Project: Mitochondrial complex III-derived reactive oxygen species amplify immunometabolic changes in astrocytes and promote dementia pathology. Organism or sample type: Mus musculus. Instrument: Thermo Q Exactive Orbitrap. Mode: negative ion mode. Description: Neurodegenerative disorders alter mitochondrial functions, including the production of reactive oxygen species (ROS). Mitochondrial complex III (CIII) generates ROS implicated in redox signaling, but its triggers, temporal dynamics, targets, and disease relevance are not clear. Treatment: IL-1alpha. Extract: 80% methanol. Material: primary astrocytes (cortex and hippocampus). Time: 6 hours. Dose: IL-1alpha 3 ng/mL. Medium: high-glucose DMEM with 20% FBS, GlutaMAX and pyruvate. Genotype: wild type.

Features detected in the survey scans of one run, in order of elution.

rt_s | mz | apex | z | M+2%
374 | 463.009 | 2.7e4 | - | -
374 | 141.023 | 2.6e4 | - | -
376 | 514.672 | 8.1e4 | 1 | -
377 | 367.028 | 4.4e4 | - | -
377 | 500.657 | 3.8e4 | - | -
377 | 501.665 | 3.8e4 | 2 | -
377 | 122.036 | 3.0e4 | - | -
378 | 141.012 | 3.1e4 | - | -
379 | 201.016 | 5.7e4 | - | -
379 | 192.990 | 3.6e4 | - | -
379 | 529.037 | 2.7e4 | - | -
381 | 217.034 | 9.8e4 | - | -
381 | 220.009 | 5.5e4 | - | -
381 | 217.021 | 3.1e4 | - | -
381 | 299.037 | 3.0e4 | - | -
381 | 381.027 | 2.4e4 | - | -
382 | 447.034 | 1.0e5 | - | -
382 | 92.025 | 7.1e4 | - | -
382 | 531.004 | 5.3e4 | - | -
382 | 359.046 | 5.2e4 | - | -
382 | 277.042 | 3.3e4 | - | -
382 | 613.007 | 3.0e4 | - | -
385 | 427.036 | 4.8e4 | - | -
385 | 485.048 | 3.6e4 | 1 | -
385 | 318.994 | 3.3e4 | - | -
385 | 592.014 | 3.0e4 | - | -
385 | 222.044 | 3.0e4 | - | -
385 | 141.012 | 3.0e4 | - | -
385 | 400.996 | 2.2e4 | - | -
386 | 365.031 | 3.2e5 | 1 | -
386 | 201.035 | 5.1e4 | - | -
387 | 301.026 | 8.1e4 | - | -
387 | 465.032 | 4.9e4 | - | -
387 | 242.013 | 3.3e4 | - | -
389 | 425.040 | 1.8e5 | 1 | -
389 | 507.042 | 7.2e4 | 1 | 30
389 | 591.013 | 4.6e4 | - | -
389 | 448.036 | 3.1e4 | - | -
389 | 346.036 | 2.5e4 | - | -
389 | 303.023 | 2.5e4 | - | -
